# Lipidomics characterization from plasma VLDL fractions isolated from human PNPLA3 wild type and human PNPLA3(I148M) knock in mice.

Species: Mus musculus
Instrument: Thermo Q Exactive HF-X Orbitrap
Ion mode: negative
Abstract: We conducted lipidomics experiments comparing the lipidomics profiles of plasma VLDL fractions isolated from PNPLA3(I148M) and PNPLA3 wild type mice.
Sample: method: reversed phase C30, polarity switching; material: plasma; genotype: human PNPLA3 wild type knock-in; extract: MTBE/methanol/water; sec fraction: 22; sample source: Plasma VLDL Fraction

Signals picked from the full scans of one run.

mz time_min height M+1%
427.9717 23.07 4.8e5 -
248.9418 23.14 3.5e5 -
835.8125 23.21 2.6e5 -
779.7503 23.23 3.6e5 -
248.8975 23.24 6.9e5 -
249.0491 23.32 6.5e5 -
249.0035 23.33 3.2e5 -
457.3891 23.33 3.1e5 -
428.9640 23.42 2.3e5 -
248.9494 23.44 2.9e5 -
751.7187 23.48 4.5e5 -
807.7812 23.49 3.0e5 -
249.0457 23.56 8.8e5 -
248.9058 23.56 4.5e5 -
752.7214 23.63 2.7e5 -
248.9449 23.67 2.9e5 -
248.8987 23.72 7.5e5 -
541.4835 23.85 5.3e5 -
584.5334 23.88 6.1e5 -
248.9973 23.88 3.4e5 -
513.4519 23.89 4.5e5 -
248.9413 23.91 3.5e5 -
557.8345 23.91 2.9e5 -
249.0423 23.94 7.8e5 -
403.0932 23.98 2.6e5 -
527.4673 24.03 1.9e6 -
249.0020 24.03 3.5e5 -
813.5993 24.03 3.1e5 -
248.9494 24.04 2.9e5 -
249.0049 24.11 3.1e5 -
249.0452 24.17 9.0e5 -
248.9053 24.20 5.5e5 -
248.9019 24.27 8.9e5 -
485.4205 24.27 4.3e5 -
528.4704 24.30 8.1e5 -
249.0023 24.35 2.7e5 -
317.0824 24.40 2.5e5 -
248.8980 24.43 7.3e5 -
248.9056 24.48 4.7e5 -
248.9385 24.52 2.4e5 -
249.0051 24.59 3.6e5 -
249.0489 24.61 7.6e5 -
499.4362 24.64 1.2e6 -
248.9056 24.86 4.5e5 -
248.8974 24.91 7.2e5 -
248.9453 24.94 3.1e5 -
230.0473 24.96 6.0e5 -
797.6042 24.97 3.0e5 -
597.5461 25.00 3.5e5 -
248.9495 25.12 3.0e5 -
212.9790 25.12 2.5e5 -
556.5017 25.18 7.2e5 -
249.0029 25.18 2.3e5 -
500.4395 25.19 5.5e5 -
249.0417 25.22 5.7e5 -
249.0494 25.23 6.1e5 -
229.0442 25.29 8.1e6 -
343.1242 25.31 3.4e5 -
299.0978 25.32 6.4e5 -
251.0917 25.32 5.4e5 -
367.1353 25.32 5.1e5 18
231.1100 25.32 3.9e5 -
329.1084 25.34 9.4e6 10
215.1148 25.34 4.6e6 11
261.1207 25.34 3.2e6 8
588.8988 25.34 5.2e5 -
201.0990 25.34 4.3e5 -
299.9193 25.34 3.5e5 -
656.8862 25.34 3.2e5 -
287.0989 25.34 3.0e5 -
724.8743 25.34 2.7e5 -
316.9482 25.35 2.7e6 6
452.9235 25.35 9.8e5 -
313.1634 25.35 4.8e5 -
227.0284 25.35 4.4e5 -
359.1691 25.35 4.3e5 -
443.1515 25.35 3.4e5 -
427.1564 25.37 8.3e5 15
389.1798 25.37 6.3e5 -
310.9314 25.37 4.8e5 -
375.1641 25.37 3.8e5 -
415.1570 25.37 3.4e5 -
371.9015 25.37 2.9e5 -
299.1478 25.37 2.3e5 -
242.9437 25.38 8.9e5 -
343.1740 25.38 8.5e5 13
457.1671 25.38 8.0e5 16
362.9415 25.38 4.4e5 20
362.8761 25.38 3.3e5 35
378.9188 25.38 3.1e5 -
386.1301 25.38 2.9e5 -
371.1689 25.38 2.3e5 -
226.9659 25.39 1.1e6 13
294.9538 25.39 4.5e5 17
303.9140 25.39 2.4e5 -
254.9912 25.42 5.5e5 -
249.0458 25.44 5.2e5 -
257.9394 25.46 6.1e5 -
471.9438 25.46 4.1e5 -
248.9047 25.49 2.9e5 -
248.9009 25.60 3.6e5 -
249.0495 25.63 2.7e5 -
215.8683 25.73 5.2e5 -
225.8973 25.73 4.8e5 -
217.8654 25.73 3.6e5 -
304.9144 25.82 4.2e5 -
352.8542 25.83 7.6e5 -
469.7818 25.83 6.8e5 -
660.7106 25.83 6.4e5 -
225.8972 25.83 4.2e5 -
500.7854 25.83 3.9e5 -
348.8597 25.83 2.5e5 -
248.9042 25.83 2.3e5 -
249.0487 25.97 2.6e5 -
248.9015 26.01 3.0e5 -
248.9616 26.33 1.3e6 -
248.9008 26.48 2.6e5 -
235.9262 26.99 9.7e6 4
231.9317 26.99 3.2e6 -
225.8973 26.99 1.4e6 -
207.9310 26.99 7.5e5 -
348.8597 26.99 7.1e5 -
233.9307 26.99 6.5e5 -
303.9140 26.99 5.5e5 -
232.9315 26.99 2.9e5 -
390.8712 26.99 2.6e5 -
248.9615 27.28 1.1e6 -
248.9003 27.29 2.6e5 -
225.8973 27.35 2.4e5 -
248.9615 27.44 1.1e6 -
248.9616 27.61 1.1e6 -
248.9633 27.64 3.6e5 -
249.0430 27.79 2.5e5 -
249.0477 27.85 3.1e5 -
249.0428 27.91 3.1e5 -
248.9005 28.12 3.4e5 -
248.9646 28.18 4.0e5 -
249.0449 28.28 3.9e5 -
235.9261 28.41 6.0e6 4
231.9316 28.41 1.6e6 -
225.8972 28.41 8.3e5 -
207.9309 28.41 5.1e5 -
352.8542 28.41 5.0e5 -
233.9308 28.41 4.1e5 -
215.8683 28.41 3.8e5 -
303.9139 28.41 3.6e5 -
217.8653 28.41 3.2e5 -
317.9655 28.41 2.5e5 -
248.9021 28.42 3.8e5 -
249.0450 28.50 3.7e5 -
248.8975 28.53 3.3e5 -
249.0475 28.65 3.9e5 -
